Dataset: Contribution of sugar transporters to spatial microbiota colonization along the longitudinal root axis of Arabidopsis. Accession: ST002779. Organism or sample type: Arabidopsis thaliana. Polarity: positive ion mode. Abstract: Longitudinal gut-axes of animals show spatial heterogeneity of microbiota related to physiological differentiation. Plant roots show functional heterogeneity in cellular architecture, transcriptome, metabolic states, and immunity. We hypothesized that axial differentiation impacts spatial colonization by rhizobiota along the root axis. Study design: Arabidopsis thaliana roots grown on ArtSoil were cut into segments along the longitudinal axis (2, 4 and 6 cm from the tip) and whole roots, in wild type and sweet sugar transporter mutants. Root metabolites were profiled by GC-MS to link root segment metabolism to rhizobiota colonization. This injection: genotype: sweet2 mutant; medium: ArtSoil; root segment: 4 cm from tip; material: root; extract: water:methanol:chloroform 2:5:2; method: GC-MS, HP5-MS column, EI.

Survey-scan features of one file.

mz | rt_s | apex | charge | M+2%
190.1 | 427 | 1.3e5 | 1 | 9
117.0 | 427 | 6.9e4 | - | -
132.1 | 427 | 6.5e4 | - | -
119.0 | 427 | 5.6e4 | 1 | 9
115.0 | 427 | 3.1e4 | - | -
66.0 | 427 | 2.9e4 | - | -
118.0 | 427 | 2.5e4 | - | -
188.0 | 427 | 1.4e4 | - | -
155.0 | 429 | 3.1e4 | 1 | 16
355.1 | 429 | 2.5e4 | 1 | 24
267.0 | 429 | 2.1e4 | 1 | 19
142.0 | 429 | 1.5e4 | - | -
71.1 | 432 | 2.0e4 | - | -
86.1 | 436 | 2.8e4 | - | -
71.1 | 439 | 1.1e4 | - | -
187.1 | 443 | 1.6e4 | 1 | 6
70.1 | 450 | 1.3e4 | - | -
86.1 | 451 | 1.8e4 | - | -
281.0 | 451 | 1.5e5 | 1 | 18
369.1 | 451 | 5.9e4 | 1 | 23
207.0 | 451 | 1.5e4 | 1 | 14
249.0 | 451 | 1.1e4 | 1 | -
265.0 | 451 | 1.7e4 | 1 | 24
241.0 | 453 | 6.7e4 | 1 | 9
102.0 | 460 | 1.9e4 | - | -
132.1 | 460 | 4.5e5 | 1 | -
73.1 | 460 | 3.0e5 | 1 | -
89.0 | 460 | 5.8e4 | 1 | 6
103.0 | 460 | 1.3e4 | - | -
211.0 | 461 | 1.9e4 | 1 | 8
71.1 | 464 | 1.4e5 | - | -
85.1 | 464 | 9.4e4 | 1 | -
70.1 | 464 | 3.0e4 | - | -
170.2 | 464 | 2.4e4 | 1 | -
99.1 | 464 | 2.3e4 | - | -
84.1 | 464 | 2.2e4 | - | -
98.1 | 464 | 2.2e4 | - | -
113.1 | 464 | 1.7e4 | 1 | -
112.1 | 464 | 1.6e4 | - | -
126.0 | 464 | 1.2e4 | - | -
71.1 | 473 | 1.5e4 | - | -
228.1 | 475 | 2.5e5 | 1 | 4
73.1 | 475 | 1.8e5 | 1 | -
184.0 | 475 | 1.1e5 | 1 | 5
134.0 | 475 | 8.6e4 | 1 | 20
110.0 | 475 | 6.7e4 | 1 | -
285.1 | 475 | 1.1e4 | 1 | 7
117.0 | 477 | 1.1e4 | - | -
281.0 | 478 | 2.0e4 | 1 | 19
85.1 | 479 | 1.1e4 | - | -
71.1 | 479 | 1.5e4 | - | -
144.1 | 479 | 1.1e5 | 1 | 7
218.1 | 479 | 2.6e4 | 1 | 10
169.0 | 481 | 1.4e4 | 1 | 10
133.0 | 482 | 1.3e4 | - | -
281.0 | 490 | 6.8e4 | 1 | 19
369.1 | 490 | 2.3e4 | 1 | 26
171.1 | 490 | 4.0e4 | 1 | 16
189.1 | 490 | 3.6e4 | 1 | 14
116.1 | 496 | 1.8e4 | - | -
117.1 | 496 | 4.0e4 | 1 | 13
131.1 | 497 | 5.2e4 | 1 | -
179.0 | 499 | 4.4e4 | 1 | 6
135.0 | 499 | 2.4e4 | 1 | 6
105.0 | 499 | 2.3e4 | - | -
175.1 | 505 | 5.8e5 | 1 | 1
190.1 | 505 | 1.0e5 | 1 | 2
91.1 | 505 | 2.6e4 | 1 | -
65.0 | 505 | 1.9e4 | - | -
80.0 | 505 | 1.5e4 | - | -
115.0 | 505 | 1.4e4 | - | -
119.0 | 505 | 1.3e4 | 1 | -
105.1 | 505 | 1.2e4 | - | -
71.1 | 507 | 2.2e4 | - | -
85.1 | 507 | 2.9e4 | 1 | -
117.0 | 507 | 1.9e4 | - | -
132.0 | 507 | 1.1e4 | - | -
201.1 | 507 | 3.0e4 | 1 | 6
131.1 | 510 | 2.5e4 | - | -
84.1 | 511 | 1.9e4 | - | -
174.1 | 514 | 3.0e5 | 1 | 9
73.1 | 514 | 8.1e4 | - | -
100.1 | 514 | 3.2e4 | - | -
86.0 | 514 | 2.7e4 | - | -
133.0 | 514 | 1.4e4 | - | -
262.1 | 514 | 1.1e4 | 1 | 13
158.1 | 517 | 6.5e4 | 1 | 4
71.1 | 518 | 5.0e4 | - | -
85.1 | 518 | 3.9e4 | - | -
99.1 | 518 | 1.2e4 | - | -
70.1 | 518 | 1.1e4 | - | -
84.1 | 518 | 1.0e4 | - | -
113.1 | 519 | 1.2e4 | - | -
218.1 | 519 | 2.9e4 | 1 | 10
117.0 | 519 | 7.0e4 | 1 | -
103.0 | 519 | 5.7e4 | - | -
87.0 | 519 | 1.5e4 | - | -
204.1 | 519 | 1.3e4 | - | -
129.0 | 519 | 1.1e4 | - | -
203.0 | 519 | 1.1e4 | - | -
